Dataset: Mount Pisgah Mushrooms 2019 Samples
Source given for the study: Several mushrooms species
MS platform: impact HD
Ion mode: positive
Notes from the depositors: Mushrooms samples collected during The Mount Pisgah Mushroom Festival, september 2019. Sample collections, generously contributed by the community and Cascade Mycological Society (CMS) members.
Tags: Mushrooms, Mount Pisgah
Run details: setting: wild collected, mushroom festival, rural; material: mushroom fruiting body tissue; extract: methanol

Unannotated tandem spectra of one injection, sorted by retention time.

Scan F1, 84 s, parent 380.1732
Mass & int \\
72.049 & 0.117 \\
103.025 & 0.045 \\
120.054 & 1.000 \\
121.058 & 0.086 \\
201.102 & 0.047 \\
219.131 & 0.204 \\
223.010 & 0.043 \\

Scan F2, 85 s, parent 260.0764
Mass & int \\
115.028 & 0.345 \\
128.036 & 0.596 \\
129.046 & 0.207 \\
142.041 & 0.401 \\
143.061 & 1.000 \\
144.057 & 0.352 \\
152.035 & 0.093 \\
153.048 & 0.139 \\
154.043 & 0.171 \\
155.038 & 0.188 \\
168.060 & 0.149 \\
169.063 & 0.098 \\
170.075 & 0.625 \\
188.051 & 0.150 \\
196.055 & 0.330 \\
197.060 & 0.133 \\
214.069 & 0.167 \\
260.078 & 0.144 \\

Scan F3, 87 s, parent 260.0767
Mass & int \\
115.028 & 0.394 \\
116.033 & 0.081 \\
128.035 & 0.447 \\
129.043 & 0.345 \\
130.049 & 0.131 \\
141.047 & 0.136 \\
142.041 & 0.479 \\
143.061 & 1.000 \\
144.061 & 0.205 \\
153.045 & 0.382 \\
155.038 & 0.152 \\
168.058 & 0.113 \\
169.069 & 0.112 \\
170.075 & 0.533 \\
171.077 & 0.102 \\
196.058 & 0.299 \\
214.069 & 0.135 \\
260.075 & 0.308 \\

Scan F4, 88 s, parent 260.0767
Mass & int \\
91.024 & 0.062 \\
115.027 & 0.363 \\
128.037 & 0.307 \\
129.043 & 0.263 \\
130.048 & 0.065 \\
141.047 & 0.076 \\
142.039 & 0.186 \\
143.061 & 1.000 \\
144.060 & 0.090 \\
153.046 & 0.195 \\
155.048 & 0.075 \\
168.059 & 0.095 \\
169.066 & 0.075 \\
170.075 & 0.415 \\
171.078 & 0.074 \\
196.057 & 0.430 \\
214.066 & 0.163 \\
260.078 & 0.077 \\

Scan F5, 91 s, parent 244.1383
Mass & int \\
83.019 & 0.210 \\
84.998 & 1.000 \\
144.055 & 0.129 \\
159.057 & 0.072 \\
162.979 & 0.052 \\
185.059 & 0.143 \\

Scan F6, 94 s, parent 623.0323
Mass & int \\
289.929 & 0.085 \\
290.914 & 0.046 \\
291.925 & 0.050 \\
309.938 & 0.045 \\
331.943 & 0.111 \\
351.950 & 0.103 \\
353.944 & 0.054 \\
393.961 & 0.212 \\
413.973 & 0.157 \\
415.965 & 0.147 \\
455.981 & 0.206 \\
457.977 & 0.057 \\
475.990 & 0.242 \\
477.985 & 0.365 \\
540.003 & 0.983 \\
541.006 & 0.087 \\
558.015 & 0.366 \\
623.032 & 1.000 \\

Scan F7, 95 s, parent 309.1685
Mass & int \\
94.036 & 0.359 \\
107.045 & 0.096 \\
120.054 & 0.116 \\
124.011 & 0.050 \\
133.065 & 0.057 \\
134.035 & 0.049 \\
220.116 & 0.071 \\
222.130 & 0.526 \\
223.137 & 0.096 \\
230.137 & 0.093 \\
247.163 & 0.214 \\
248.150 & 0.184 \\
265.176 & 1.000 \\
266.178 & 0.162 \\

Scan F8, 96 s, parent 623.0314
Mass & int \\
269.923 & 0.046 \\
289.930 & 0.049 \\
290.914 & 0.044 \\
331.942 & 0.136 \\
351.950 & 0.087 \\
353.947 & 0.045 \\
393.964 & 0.205 \\
395.959 & 0.051 \\
413.969 & 0.128 \\
415.966 & 0.130 \\
455.981 & 0.174 \\
457.981 & 0.043 \\
475.987 & 0.200 \\
477.985 & 0.369 \\
540.003 & 1.000 \\
541.006 & 0.083 \\
558.016 & 0.281 \\
623.032 & 0.970 \\

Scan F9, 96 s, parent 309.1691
Mass & int \\
94.036 & 0.203 \\
107.045 & 0.061 \\
120.053 & 0.058 \\
204.117 & 0.091 \\
220.121 & 0.047 \\
222.132 & 0.414 \\
230.135 & 0.049 \\
247.166 & 0.140 \\
248.152 & 0.142 \\
265.176 & 1.000 \\
266.180 & 0.100 \\

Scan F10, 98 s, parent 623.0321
Mass & int \\
287.935 & 0.042 \\
289.932 & 0.060 \\
290.916 & 0.052 \\
329.948 & 0.046 \\
331.942 & 0.118 \\
351.952 & 0.053 \\
352.933 & 0.041 \\
393.963 & 0.163 \\
413.971 & 0.093 \\
415.966 & 0.122 \\
455.981 & 0.176 \\
457.980 & 0.050 \\
475.990 & 0.222 \\
477.984 & 0.344 \\
540.003 & 0.888 \\
541.009 & 0.109 \\
558.017 & 0.290 \\
623.031 & 1.000 \\

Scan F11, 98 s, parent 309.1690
Mass & int \\
94.036 & 0.140 \\
106.037 & 0.051 \\
133.063 & 0.045 \\
204.120 & 0.070 \\
222.131 & 0.270 \\
223.134 & 0.053 \\
230.135 & 0.069 \\
247.168 & 0.139 \\
248.149 & 0.201 \\
265.175 & 1.000 \\
266.178 & 0.091 \\

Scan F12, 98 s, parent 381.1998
Mass & int \\
120.055 & 0.344 \\
126.029 & 0.105 \\
144.041 & 0.140 \\
166.064 & 0.144 \\
169.034 & 0.052 \\
171.052 & 0.085 \\
286.161 & 0.077 \\
296.186 & 0.054 \\
319.182 & 0.056 \\
381.202 & 1.000 \\

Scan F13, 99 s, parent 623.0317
Mass & int \\
269.924 & 0.045 \\
289.930 & 0.064 \\
290.915 & 0.045 \\
291.925 & 0.046 \\
331.943 & 0.107 \\
351.949 & 0.068 \\
393.962 & 0.170 \\
413.969 & 0.098 \\
415.962 & 0.101 \\
455.981 & 0.210 \\
457.980 & 0.057 \\
475.990 & 0.186 \\
477.985 & 0.335 \\
540.004 & 0.902 \\
541.005 & 0.085 \\
558.015 & 0.266 \\
559.023 & 0.045 \\
623.032 & 1.000 \\

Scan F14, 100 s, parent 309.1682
Mass & int \\
94.036 & 0.260 \\
204.118 & 0.070 \\
222.131 & 0.353 \\
223.133 & 0.090 \\
230.139 & 0.082 \\
247.164 & 0.154 \\
248.149 & 0.175 \\
265.175 & 1.000 \\
266.180 & 0.109 \\

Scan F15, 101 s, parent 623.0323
Mass & int \\
125.964 & 0.041 \\
289.931 & 0.043 \\
290.916 & 0.058 \\
331.943 & 0.116 \\
351.951 & 0.077 \\
353.946 & 0.049 \\
393.963 & 0.182 \\
413.968 & 0.151 \\
415.965 & 0.111 \\
455.983 & 0.155 \\
457.979 & 0.071 \\
475.988 & 0.199 \\
477.985 & 0.380 \\
540.003 & 0.920 \\
541.006 & 0.067 \\
558.014 & 0.233 \\
623.031 & 1.000 \\

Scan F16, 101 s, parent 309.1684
Mass & int \\
94.035 & 0.239 \\
204.121 & 0.090 \\
210.128 & 0.075 \\
220.116 & 0.075 \\
222.131 & 0.486 \\
230.138 & 0.066 \\
247.167 & 0.188 \\
248.149 & 0.123 \\
249.152 & 0.055 \\
265.176 & 1.000 \\
266.182 & 0.161 \\

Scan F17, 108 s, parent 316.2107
Mass & int \\
86.066 & 1.000 \\
88.081 & 0.072 \\
129.076 & 0.143 \\
170.032 & 0.050 \\
173.106 & 0.062 \\
185.006 & 0.060 \\
199.166 & 0.182 \\
203.122 & 0.158 \\
204.916 & 0.058 \\
241.069 & 0.054 \\
242.031 & 0.057 \\

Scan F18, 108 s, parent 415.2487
Mass & int \\
70.032 & 0.119 \\
72.049 & 0.051 \\
86.066 & 0.199 \\
147.056 & 0.047 \\
155.057 & 0.061 \\
159.068 & 0.059 \\
173.069 & 0.106 \\
173.105 & 0.067 \\
183.127 & 0.069 \\
185.143 & 0.155 \\
187.124 & 0.140 \\
201.072 & 0.060 \\
203.082 & 1.000 \\
204.086 & 0.096 \\
213.107 & 0.059 \\
215.122 & 0.116 \\
258.139 & 0.047 \\

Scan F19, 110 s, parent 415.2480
Mass & int \\
70.032 & 0.168 \\
86.065 & 0.136 \\
173.073 & 0.052 \\
183.127 & 0.058 \\
185.146 & 0.124 \\
187.123 & 0.062 \\
201.069 & 0.042 \\
203.083 & 1.000 \\
204.085 & 0.122 \\
205.088 & 0.046 \\
213.110 & 0.044 \\
213.138 & 0.052 \\

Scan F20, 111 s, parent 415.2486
Mass & int \\
70.033 & 0.082 \\
86.065 & 0.128 \\
116.042 & 0.064 \\
171.130 & 0.042 \\
173.068 & 0.059 \\
185.075 & 0.083 \\
185.145 & 0.134 \\
187.125 & 0.087 \\
203.083 & 1.000 \\
204.085 & 0.129 \\
213.105 & 0.043 \\
317.176 & 0.041 \\

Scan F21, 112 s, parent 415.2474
Mass & int \\
70.032 & 0.139 \\
72.048 & 0.073 \\
86.065 & 0.185 \\
102.029 & 0.042 \\
110.044 & 0.082 \\
116.042 & 0.051 \\
140.043 & 0.059 \\
143.094 & 0.044 \\
185.072 & 0.070 \\
185.143 & 0.248 \\
187.124 & 0.085 \\
201.070 & 0.048 \\
203.084 & 1.000 \\
204.085 & 0.166 \\
215.121 & 0.054 \\

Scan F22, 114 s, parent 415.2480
Mass & int \\
70.034 & 0.163 \\
72.050 & 0.048 \\
86.066 & 0.158 \\
116.044 & 0.050 \\
129.076 & 0.057 \\
143.097 & 0.064 \\
157.073 & 0.048 \\
183.125 & 0.046 \\
185.145 & 0.159 \\
200.086 & 0.042 \\
203.083 & 1.000 \\
204.086 & 0.059 \\

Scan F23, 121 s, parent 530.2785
Mass & int \\
70.032 & 0.083 \\
86.066 & 0.079 \\
151.040 & 0.045 \\
157.074 & 0.216 \\
171.090 & 0.052 \\
185.073 & 0.214 \\
185.108 & 0.071 \\
185.143 & 0.099 \\
187.088 & 0.043 \\
213.144 & 0.059 \\
221.059 & 0.203 \\
242.129 & 0.044 \\
262.089 & 0.055 \\
300.105 & 0.041 \\
318.118 & 1.000 \\
319.120 & 0.242 \\

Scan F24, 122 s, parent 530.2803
Mass & int \\
70.033 & 0.096 \\
86.065 & 0.045 \\
157.075 & 0.166 \\
185.072 & 0.314 \\
185.144 & 0.124 \\
213.141 & 0.055 \\
221.059 & 0.240 \\
300.108 & 0.057 \\
318.117 & 1.000 \\
319.121 & 0.168 \\

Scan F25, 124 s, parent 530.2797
Mass & int \\
70.032 & 0.112 \\
86.066 & 0.075 \\
157.075 & 0.185 \\
185.071 & 0.261 \\
185.144 & 0.131 \\
186.072 & 0.042 \\
186.149 & 0.041 \\
213.142 & 0.045 \\
221.059 & 0.214 \\
300.105 & 0.067 \\
318.117 & 1.000 \\
319.120 & 0.158 \\

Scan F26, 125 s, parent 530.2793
Mass & int \\
70.033 & 0.148 \\
86.066 & 0.058 \\
120.054 & 0.068 \\
157.075 & 0.173 \\
185.071 & 0.357 \\
185.144 & 0.126 \\
202.061 & 0.069 \\
213.141 & 0.053 \\
221.058 & 0.226 \\
300.103 & 0.053 \\
318.117 & 1.000 \\
319.124 & 0.122 \\

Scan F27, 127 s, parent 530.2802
Mass & int \\
70.033 & 0.240 \\
86.066 & 0.078 \\
120.056 & 0.046 \\
144.057 & 0.055 \\
157.037 & 0.084 \\
157.073 & 0.260 \\
158.078 & 0.074 \\
162.034 & 0.043 \\
169.113 & 0.095 \\
185.072 & 0.409 \\
185.144 & 0.161 \\
202.063 & 0.089 \\
213.140 & 0.056 \\
221.061 & 0.295 \\
222.059 & 0.043 \\
300.110 & 0.054 \\
318.118 & 1.000 \\
319.120 & 0.179 \\

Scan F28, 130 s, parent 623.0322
Mass & int \\
269.923 & 0.041 \\
289.929 & 0.049 \\
311.936 & 0.040 \\
331.944 & 0.129 \\
351.950 & 0.092 \\
353.949 & 0.043 \\
393.963 & 0.190 \\
395.957 & 0.046 \\
413.968 & 0.115 \\
415.965 & 0.137 \\
455.982 & 0.167 \\
457.977 & 0.071 \\
475.989 & 0.168 \\
477.984 & 0.399 \\
540.004 & 0.940 \\
541.007 & 0.101 \\
558.015 & 0.297 \\
623.032 & 1.000 \\

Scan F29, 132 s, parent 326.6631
Mass & int \\
70.033 & 0.218 \\
86.065 & 0.064 \\
110.044 & 1.000 \\
111.045 & 0.063 \\
131.056 & 0.716 \\
155.058 & 0.304 \\
156.054 & 0.085 \\
159.054 & 0.064 \\
181.088 & 0.057 \\
189.098 & 0.109 \\
203.096 & 0.092 \\
209.084 & 0.108 \\
223.137 & 0.061 \\
227.097 & 0.627 \\
229.137 & 0.325 \\
251.135 & 0.066 \\
290.147 & 0.068 \\
308.158 & 0.119 \\

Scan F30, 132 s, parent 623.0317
Mass & int \\
289.928 & 0.055 \\
331.944 & 0.100 \\
351.949 & 0.077 \\
393.964 & 0.170 \\
413.967 & 0.127 \\
415.965 & 0.108 \\
455.981 & 0.153 \\
457.976 & 0.052 \\
475.990 & 0.182 \\
477.987 & 0.289 \\
540.003 & 0.819 \\
541.005 & 0.089 \\
558.014 & 0.231 \\
623.031 & 1.000 \\

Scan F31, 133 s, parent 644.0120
Mass & int \\
145.074 & 0.130 \\
173.070 & 0.206 \\
199.089 & 0.216 \\
200.089 & 0.074 \\
227.051 & 0.094 \\
227.085 & 0.427 \\
244.078 & 0.086 \\
262.088 & 0.101 \\
310.160 & 0.111 \\
326.159 & 0.100 \\
340.176 & 0.323 \\
341.148 & 0.071 \\
354.136 & 0.164 \\
359.147 & 1.000 \\
360.147 & 0.201 \\
462.213 & 0.121 \\
472.231 & 0.117 \\
644.013 & 0.077 \\

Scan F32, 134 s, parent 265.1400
Mass & int \\
72.048 & 0.640 \\
110.043 & 0.051 \\
120.054 & 1.000 \\
121.057 & 0.095 \\
166.064 & 0.233 \\

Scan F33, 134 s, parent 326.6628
Mass & int \\
70.033 & 0.163 \\
87.024 & 0.079 \\
110.044 & 1.000 \\
111.045 & 0.053 \\
127.060 & 0.060 \\
131.056 & 0.629 \\
155.058 & 0.256 \\
156.053 & 0.114 \\
159.054 & 0.076 \\
162.079 & 0.048 \\
185.145 & 0.046 \\
189.098 & 0.141 \\
209.085 & 0.118 \\
227.097 & 0.562 \\
229.136 & 0.320 \\
251.136 & 0.051 \\
290.146 & 0.062 \\
308.159 & 0.076 \\

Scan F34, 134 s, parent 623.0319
Mass & int \\
287.935 & 0.040 \\
289.928 & 0.044 \\
331.945 & 0.091 \\
351.947 & 0.062 \\
353.948 & 0.041 \\
393.963 & 0.182 \\
413.969 & 0.106 \\
415.964 & 0.089 \\
455.982 & 0.171 \\
457.976 & 0.045 \\
475.987 & 0.176 \\
477.984 & 0.306 \\
540.004 & 0.855 \\
541.007 & 0.089 \\
558.014 & 0.289 \\
623.031 & 1.000 \\

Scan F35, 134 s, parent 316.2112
Mass & int \\
72.049 & 0.671 \\
84.014 & 0.077 \\
84.050 & 0.086 \\
86.066 & 1.000 \\
104.043 & 0.082 \\
116.042 & 0.172 \\
120.054 & 0.180 \\
128.082 & 0.097 \\
129.079 & 0.143 \\
142.098 & 0.105 \\
171.127 & 0.689 \\
173.106 & 0.960 \\
187.122 & 0.207 \\
197.109 & 0.071 \\
199.123 & 0.102 \\
199.160 & 0.225 \\
215.039 & 0.081 \\
217.136 & 0.137 \\

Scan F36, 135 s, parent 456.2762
Mass & int \\
70.034 & 0.210 \\
86.066 & 0.247 \\
120.052 & 0.093 \\
129.078 & 0.070 \\
133.035 & 0.152 \\
136.051 & 0.094 \\
140.044 & 0.095 \\
148.037 & 0.078 \\
160.057 & 0.072 \\
187.087 & 0.195 \\
187.122 & 0.180 \\
197.108 & 0.072 \\
199.160 & 0.172 \\
213.069 & 0.167 \\
215.121 & 0.101 \\
230.096 & 1.000 \\
231.098 & 0.124 \\
245.097 & 0.217 \\

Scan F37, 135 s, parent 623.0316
Mass & int \\
289.928 & 0.064 \\
331.943 & 0.082 \\
351.949 & 0.067 \\
393.963 & 0.149 \\
413.971 & 0.118 \\
415.964 & 0.107 \\
455.981 & 0.155 \\
457.976 & 0.047 \\
475.989 & 0.182 \\
477.984 & 0.340 \\
540.003 & 0.981 \\
541.009 & 0.082 \\
558.015 & 0.311 \\
623.031 & 1.000 \\

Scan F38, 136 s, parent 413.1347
Mass & int \\
120.039 & 0.066 \\
136.037 & 1.000 \\
137.040 & 0.101 \\
162.018 & 0.745 \\
163.021 & 0.054 \\
281.084 & 0.315 \\
282.088 & 0.063 \\

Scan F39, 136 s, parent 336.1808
Mass & int \\
84.050 & 0.048 \\
86.065 & 0.110 \\
110.043 & 0.124 \\
114.943 & 0.051 \\
120.054 & 1.000 \\
129.078 & 0.102 \\
131.058 & 0.055 \\
136.052 & 0.061 \\
147.089 & 0.047 \\
175.094 & 0.059 \\
187.085 & 0.066 \\
189.102 & 0.115 \\
195.091 & 0.062 \\
202.071 & 0.062 \\
205.079 & 0.047 \\
219.132 & 0.210 \\
223.087 & 0.055 \\
298.144 & 0.050 \\

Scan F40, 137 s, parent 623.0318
Mass & int \\
289.932 & 0.067 \\
290.912 & 0.047 \\
311.933 & 0.045 \\
331.943 & 0.093 \\
333.937 & 0.048 \\
351.950 & 0.086 \\
393.962 & 0.199 \\
413.971 & 0.145 \\
415.967 & 0.131 \\
455.982 & 0.193 \\
457.976 & 0.064 \\
475.988 & 0.192 \\
477.986 & 0.336 \\
540.003 & 0.997 \\
541.007 & 0.131 \\
558.015 & 0.317 \\
623.032 & 1.000 \\

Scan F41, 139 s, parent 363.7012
Mass & int \\
86.066 & 0.559 \\
102.027 & 0.132 \\
110.044 & 0.214 \\
116.043 & 0.133 \\
120.054 & 0.616 \\
127.060 & 0.112 \\
129.076 & 0.458 \\
156.054 & 1.000 \\
159.070 & 0.142 \\
173.106 & 0.115 \\
176.087 & 0.129 \\
230.132 & 0.129 \\
233.147 & 0.135 \\
245.073 & 0.088 \\
253.102 & 0.074 \\
255.129 & 0.350 \\
263.035 & 0.193 \\
329.206 & 0.118 \\

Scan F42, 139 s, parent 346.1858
Mass & int \\
70.033 & 0.106 \\
86.066 & 1.000 \\
129.076 & 0.224 \\
130.038 & 0.104 \\
132.054 & 0.110 \\
144.042 & 0.128 \\
152.048 & 0.109 \\
157.112 & 0.176 \\
158.073 & 0.168 \\
159.068 & 0.482 \\
160.074 & 0.128 \\
162.052 & 0.110 \\
170.038 & 0.362 \\
199.161 & 0.711 \\
200.163 & 0.147 \\
201.102 & 0.186 \\
215.121 & 0.374 \\
233.133 & 0.260 \\

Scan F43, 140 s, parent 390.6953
Mass & int \\
84.013 & 0.139 \\
86.066 & 0.190 \\
110.044 & 1.000 \\
120.054 & 0.360 \\
126.029 & 0.161 \\
155.058 & 0.273 \\
170.071 & 0.201 \\
171.054 & 0.161 \\
173.106 & 0.294 \\
185.144 & 0.135 \\
186.147 & 0.157 \\
189.100 & 0.119 \\
198.067 & 0.213 \\
201.104 & 0.222 \\
209.085 & 0.136 \\
227.097 & 0.656 \\
233.146 & 0.166 \\
269.111 & 0.223 \\

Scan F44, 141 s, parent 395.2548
Mass & int \\
70.034 & 0.029 \\
84.014 & 0.026 \\
84.050 & 0.029 \\
86.066 & 0.039 \\
110.044 & 0.065 \\
116.044 & 0.047 \\
120.054 & 0.310 \\
129.075 & 0.050 \\
144.040 & 0.031 \\
152.047 & 0.032 \\
156.054 & 0.025 \\
162.054 & 0.028 \\
183.129 & 0.066 \\
211.125 & 0.026 \\
233.146 & 0.059 \\
266.069 & 0.039 \\
393.200 & 0.046 \\
395.255 & 1.000 \\

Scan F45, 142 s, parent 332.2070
Mass & int \\
74.028 & 0.071 \\
86.066 & 0.226 \\
101.042 & 0.135 \\
142.098 & 0.150 \\
143.094 & 0.089 \\
173.107 & 0.113 \\
187.124 & 1.000 \\
188.127 & 0.072 \\
231.154 & 0.055 \\

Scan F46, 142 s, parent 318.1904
Mass & int \\
72.048 & 0.120 \\
86.066 & 0.218 \\
87.025 & 0.052 \\
114.064 & 0.154 \\
159.090 & 1.000 \\
160.094 & 0.062 \\
199.162 & 0.040 \\

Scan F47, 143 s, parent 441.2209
Mass & int \\
70.034 & 0.153 \\
74.028 & 0.180 \\
86.066 & 0.169 \\
110.043 & 0.692 \\
119.055 & 0.457 \\
155.058 & 0.164 \\
185.071 & 0.137 \\
185.144 & 0.250 \\
191.026 & 0.193 \\
197.108 & 0.152 \\
212.086 & 0.143 \\
213.067 & 0.131 \\
213.104 & 0.271 \\
213.141 & 0.138 \\
227.097 & 1.000 \\
228.102 & 0.129 \\
230.095 & 0.400 \\
377.220 & 0.165 \\

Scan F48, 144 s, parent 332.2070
Mass & int \\
72.049 & 0.047 \\
74.028 & 0.059 \\
86.066 & 0.331 \\
101.042 & 0.172 \\
128.081 & 0.060 \\
129.077 & 0.049 \\
142.098 & 0.203 \\
143.094 & 0.118 \\
169.111 & 0.040 \\
173.106 & 0.375 \\
187.124 & 1.000 \\
188.127 & 0.096 \\
231.152 & 0.059 \\

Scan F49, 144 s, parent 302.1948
Mass & int \\
72.048 & 0.434 \\
86.066 & 0.114 \\
132.076 & 0.077 \\
143.093 & 1.000 \\
144.097 & 0.051 \\
171.091 & 0.074 \\
231.152 & 0.066 \\

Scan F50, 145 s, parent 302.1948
Mass & int \\
72.048 & 0.552 \\
86.066 & 0.184 \\
129.076 & 0.048 \\
132.076 & 0.060 \\
143.094 & 1.000 \\
144.097 & 0.055 \\
171.091 & 0.094 \\
231.154 & 0.047 \\

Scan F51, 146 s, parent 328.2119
Mass & int \\
70.033 & 0.440 \\
72.049 & 0.286 \\
84.013 & 0.214 \\
84.049 & 0.135 \\
86.066 & 1.000 \\
110.041 & 0.217 \\
113.041 & 0.186 \\
116.044 & 0.939 \\
124.013 & 0.200 \\
129.077 & 0.156 \\
141.041 & 0.287 \\
146.094 & 0.158 \\
158.069 & 0.275 \\
185.145 & 0.774 \\
187.124 & 0.127 \\
229.136 & 0.253 \\
237.105 & 0.199 \\
238.111 & 0.188 \\

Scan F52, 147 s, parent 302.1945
Mass & int \\
70.032 & 0.178 \\
72.048 & 0.400 \\
84.050 & 0.337 \\
86.066 & 1.000 \\
110.044 & 0.521 \\
120.054 & 0.409 \\
129.076 & 0.368 \\
131.055 & 0.206 \\
132.075 & 0.271 \\
141.037 & 0.146 \\
143.093 & 0.446 \\
146.093 & 0.254 \\
157.111 & 0.730 \\
158.114 & 0.119 \\
171.087 & 0.158 \\
189.105 & 0.137 \\
203.121 & 0.138 \\
252.086 & 0.298 \\

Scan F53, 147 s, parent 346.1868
Mass & int \\
72.049 & 0.126 \\
86.066 & 0.080 \\
120.054 & 0.052 \\
127.061 & 0.162 \\
132.077 & 0.059 \\
141.078 & 0.078 \\
142.062 & 0.315 \\
166.064 & 0.082 \\
169.075 & 0.158 \\
170.060 & 0.053 \\
187.088 & 1.000 \\
188.090 & 0.053 \\
212.073 & 0.076 \\
229.101 & 0.054 \\

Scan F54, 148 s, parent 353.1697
Mass & int \\
72.048 & 0.104 \\
84.015 & 0.095 \\
86.068 & 0.152 \\
110.043 & 0.112 \\
115.059 & 0.088 \\
120.053 & 0.253 \\
128.044 & 0.090 \\
129.077 & 0.230 \\
130.039 & 0.097 \\
144.054 & 0.098 \\
147.054 & 0.083 \\
152.046 & 0.086 \\
175.094 & 0.124 \\
185.077 & 0.083 \\
222.113 & 0.104 \\
255.091 & 0.078 \\
351.191 & 0.079 \\
353.169 & 1.000 \\

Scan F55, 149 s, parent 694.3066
Mass & int \\
70.032 & 0.074 \\
157.074 & 0.093 \\
166.064 & 0.081 \\
185.072 & 0.188 \\
201.068 & 0.069 \\
224.086 & 0.105 \\
242.097 & 0.157 \\
253.104 & 0.080 \\
301.138 & 0.093 \\
311.125 & 0.134 \\
329.135 & 0.224 \\
379.152 & 0.064 \\
476.211 & 0.140 \\
494.220 & 1.000 \\
495.224 & 0.305 \\
529.223 & 0.070 \\
622.026 & 0.070 \\
694.305 & 0.123 \\

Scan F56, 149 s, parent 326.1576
Mass & int \\
70.033 & 0.300 \\
84.013 & 0.092 \\
84.050 & 0.234 \\
86.066 & 0.146 \\
110.045 & 0.080 \\
116.043 & 0.076 \\
129.077 & 0.136 \\
183.129 & 0.061 \\
197.107 & 0.058 \\
215.121 & 0.298 \\
229.137 & 0.439 \\
231.083 & 0.069 \\
239.118 & 0.074 \\
282.128 & 0.110 \\
284.161 & 0.074 \\
296.145 & 0.071 \\
308.146 & 0.091 \\
326.158 & 1.000 \\

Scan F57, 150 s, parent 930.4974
Mass & int \\
242.097 & 0.262 \\
243.100 & 0.030 \\
327.192 & 0.032 \\
355.188 & 0.198 \\
356.191 & 0.034 \\
438.229 & 0.024 \\
456.240 & 0.146 \\
457.239 & 0.069 \\
475.247 & 0.570 \\
476.249 & 0.123 \\
576.298 & 0.084 \\
912.485 & 0.025 \\
930.497 & 1.000 \\

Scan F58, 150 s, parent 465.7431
Mass & int \\
84.013 & 0.204 \\
101.043 & 0.538 \\
114.027 & 0.389 \\
129.077 & 0.246 \\
131.055 & 0.156 \\
147.089 & 0.165 \\
155.057 & 0.212 \\
209.074 & 0.177 \\
214.099 & 0.203 \\
234.127 & 0.290 \\
242.097 & 1.000 \\
245.097 & 0.164 \\
311.121 & 0.159 \\
321.164 & 0.243 \\
378.190 & 0.343 \\
380.210 & 0.160 \\
400.213 & 0.155 \\
457.238 & 0.194 \\

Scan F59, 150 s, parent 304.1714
Mass & int \\
72.048 & 0.598 \\
86.066 & 1.000 \\
110.043 & 0.104 \\
131.055 & 0.127 \\
132.056 & 0.149 \\
132.077 & 0.619 \\
143.093 & 0.446 \\
144.058 & 0.165 \\
146.036 & 0.367 \\
146.094 & 0.833 \\
157.110 & 0.216 \\
159.068 & 0.394 \\
170.038 & 0.119 \\
171.090 & 0.112 \\
173.108 & 0.270 \\
188.051 & 0.831 \\
203.120 & 0.229 \\
233.132 & 0.119 \\

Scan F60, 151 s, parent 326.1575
Mass & int \\
70.032 & 0.313 \\
72.048 & 0.096 \\
84.050 & 0.043 \\
86.066 & 0.118 \\
110.045 & 0.082 \\
120.054 & 0.084 \\
129.076 & 0.042 \\
130.038 & 0.044 \\
156.054 & 0.056 \\
169.113 & 0.129 \\
183.127 & 0.073 \\
185.142 & 0.067 \\
209.108 & 0.042 \\
229.137 & 1.000 \\
230.137 & 0.043 \\
251.134 & 0.041 \\
296.141 & 0.046 \\
326.157 & 0.297 \\

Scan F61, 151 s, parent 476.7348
Mass & int \\
86.065 & 0.302 \\
101.043 & 0.326 \\
114.028 & 0.416 \\
120.052 & 0.126 \\
129.077 & 0.148 \\
131.055 & 0.114 \\
187.124 & 0.122 \\
197.111 & 0.157 \\
201.104 & 0.139 \\
214.099 & 0.223 \\
215.087 & 0.125 \\
215.121 & 0.205 \\
228.115 & 0.160 \\
242.097 & 1.000 \\
243.105 & 0.118 \\
245.061 & 0.120 \\
310.163 & 0.121 \\
396.207 & 0.112 \\

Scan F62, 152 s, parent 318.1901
Mass & int \\
70.033 & 0.098 \\
72.048 & 0.862 \\
86.066 & 1.000 \\
110.043 & 0.226 \\
113.045 & 0.103 \\
120.053 & 0.156 \\
129.077 & 0.176 \\
132.077 & 0.925 \\
136.050 & 0.099 \\
137.034 & 0.092 \\
139.051 & 0.135 \\
159.090 & 0.305 \\
160.094 & 0.094 \\
173.106 & 0.648 \\
174.114 & 0.087 \\
185.142 & 0.156 \\
201.105 & 0.228 \\
219.116 & 0.739 \\

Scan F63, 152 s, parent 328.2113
Mass & int \\
70.032 & 0.434 \\
72.048 & 0.156 \\
86.066 & 0.367 \\
91.023 & 0.060 \\
119.023 & 0.060 \\
120.055 & 0.075 \\
129.077 & 0.058 \\
132.075 & 0.074 \\
136.050 & 0.320 \\
169.112 & 0.529 \\
183.092 & 0.060 \\
183.128 & 0.064 \\
185.145 & 0.128 \\
225.103 & 0.061 \\
229.137 & 1.000 \\
230.142 & 0.059 \\
231.152 & 0.067 \\
326.156 & 0.105 \\

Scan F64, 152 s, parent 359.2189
Mass & int \\
72.048 & 0.356 \\
84.014 & 0.296 \\
86.066 & 1.000 \\
102.026 & 0.296 \\
110.042 & 0.178 \\
116.044 & 0.198 \\
118.059 & 0.260 \\
120.052 & 0.365 \\
129.076 & 0.319 \\
132.075 & 0.215 \\
143.094 & 0.225 \\
146.094 & 0.207 \\
183.092 & 0.582 \\
197.107 & 0.400 \\
201.103 & 0.175 \\
215.120 & 0.521 \\
229.100 & 0.485 \\
243.118 & 0.436 \\

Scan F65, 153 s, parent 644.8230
Mass & int \\
101.042 & 0.163 \\
114.028 & 0.151 \\
129.076 & 0.055 \\
214.101 & 0.098 \\
215.119 & 0.087 \\
216.116 & 0.066 \\
242.097 & 1.000 \\
243.100 & 0.124 \\
310.162 & 0.052 \\
326.160 & 0.068 \\
327.193 & 0.080 \\
329.135 & 0.059 \\
343.188 & 0.061 \\
355.187 & 0.480 \\
356.189 & 0.117 \\
417.195 & 0.090 \\
456.240 & 0.316 \\
457.237 & 0.202 \\

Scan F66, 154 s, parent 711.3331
Mass & int \\
120.054 & 0.083 \\
159.053 & 0.067 \\
187.086 & 0.100 \\
202.062 & 0.085 \\
212.122 & 0.062 \\
240.117 & 0.175 \\
258.130 & 0.078 \\
280.113 & 0.167 \\
290.086 & 0.071 \\
315.120 & 0.061 \\
327.154 & 0.076 \\
345.165 & 0.105 \\
396.181 & 0.112 \\
454.190 & 0.094 \\
622.029 & 1.000 \\
623.030 & 0.156 \\
676.299 & 0.074 \\
711.335 & 0.118 \\

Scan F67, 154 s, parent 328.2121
Mass & int \\
70.033 & 0.599 \\
72.048 & 0.073 \\
86.066 & 0.142 \\
110.045 & 0.064 \\
129.076 & 0.044 \\
132.076 & 0.069 \\
169.112 & 1.000 \\
170.115 & 0.061 \\
183.128 & 0.072 \\
193.030 & 0.096 \\
197.109 & 0.110 \\
207.093 & 0.077 \\
215.121 & 0.655 \\
216.122 & 0.079 \\
225.058 & 0.062 \\
229.137 & 0.133 \\
231.152 & 0.087 \\

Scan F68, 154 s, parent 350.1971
Mass & int \\
84.050 & 0.140 \\
86.066 & 0.348 \\
110.044 & 0.413 \\
120.054 & 1.000 \\
129.076 & 0.176 \\
131.060 & 0.068 \\
136.049 & 0.225 \\
146.094 & 0.097 \\
156.054 & 0.129 \\
159.090 & 0.102 \\
166.040 & 0.067 \\
170.070 & 0.092 \\
193.030 & 0.082 \\
232.074 & 0.067 \\
233.147 & 0.088 \\
235.098 & 0.106 \\
237.104 & 0.102 \\
238.110 & 0.073 \\

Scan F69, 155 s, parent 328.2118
Mass & int \\
70.032 & 0.254 \\
72.047 & 0.154 \\
86.066 & 1.000 \\
110.043 & 0.103 \\
129.075 & 0.102 \\
169.111 & 0.620 \\
170.114 & 0.089 \\
185.144 & 0.510 \\
193.029 & 0.103 \\
197.107 & 0.073 \\
205.078 & 0.188 \\
207.096 & 0.243 \\
213.142 & 0.075 \\
215.120 & 0.244 \\
217.136 & 0.152 \\
225.055 & 0.069 \\
229.138 & 0.104 \\
231.153 & 0.070 \\

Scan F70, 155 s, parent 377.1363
Mass & int \\
172.065 & 0.160 \\
198.047 & 0.057 \\
200.062 & 0.061 \\
216.058 & 0.090 \\
243.071 & 1.000 \\
244.074 & 0.125 \\
377.136 & 0.299 \\

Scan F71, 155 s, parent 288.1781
Mass & int \\
70.032 & 0.198 \\
84.051 & 0.254 \\
86.066 & 0.604 \\
103.028 & 0.106 \\
105.040 & 0.138 \\
110.042 & 0.180 \\
115.060 & 0.122 \\
120.055 & 0.490 \\
129.077 & 0.216 \\
132.054 & 0.103 \\
137.034 & 0.191 \\
144.056 & 0.284 \\
146.093 & 1.000 \\
159.070 & 0.292 \\
166.063 & 0.110 \\
170.037 & 0.129 \\
177.000 & 0.120 \\
205.079 & 0.172 \\

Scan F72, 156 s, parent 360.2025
Mass & int \\
70.033 & 0.593 \\
72.049 & 0.285 \\
86.067 & 0.529 \\
100.045 & 0.209 \\
116.043 & 0.455 \\
120.054 & 1.000 \\
129.077 & 0.331 \\
130.041 & 0.167 \\
132.056 & 0.193 \\
143.093 & 0.250 \\
146.092 & 0.171 \\
156.057 & 0.205 \\
159.069 & 0.324 \\
170.037 & 0.223 \\
185.145 & 0.236 \\
201.103 & 0.224 \\
263.125 & 0.918 \\
272.075 & 0.485 \\

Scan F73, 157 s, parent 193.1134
Mass & int \\
108.052 & 0.041 \\
120.054 & 0.053 \\
134.071 & 0.048 \\
136.088 & 0.119 \\
148.088 & 0.062 \\
150.067 & 0.333 \\
164.084 & 1.000 \\
165.088 & 0.096 \\
176.085 & 0.127 \\
193.112 & 0.148 \\

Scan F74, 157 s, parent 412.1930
Mass & int \\
70.032 & 0.374 \\
86.066 & 0.261 \\
110.042 & 0.155 \\
116.043 & 0.175 \\
120.055 & 0.704 \\
136.051 & 1.000 \\
157.074 & 0.805 \\
169.111 & 0.478 \\
176.085 & 0.210 \\
185.072 & 0.948 \\
187.087 & 0.569 \\
197.108 & 0.524 \\
219.097 & 0.238 \\
233.075 & 0.157 \\
248.150 & 0.493 \\
251.087 & 0.228 \\
284.146 & 0.301 \\
328.214 & 0.256 \\
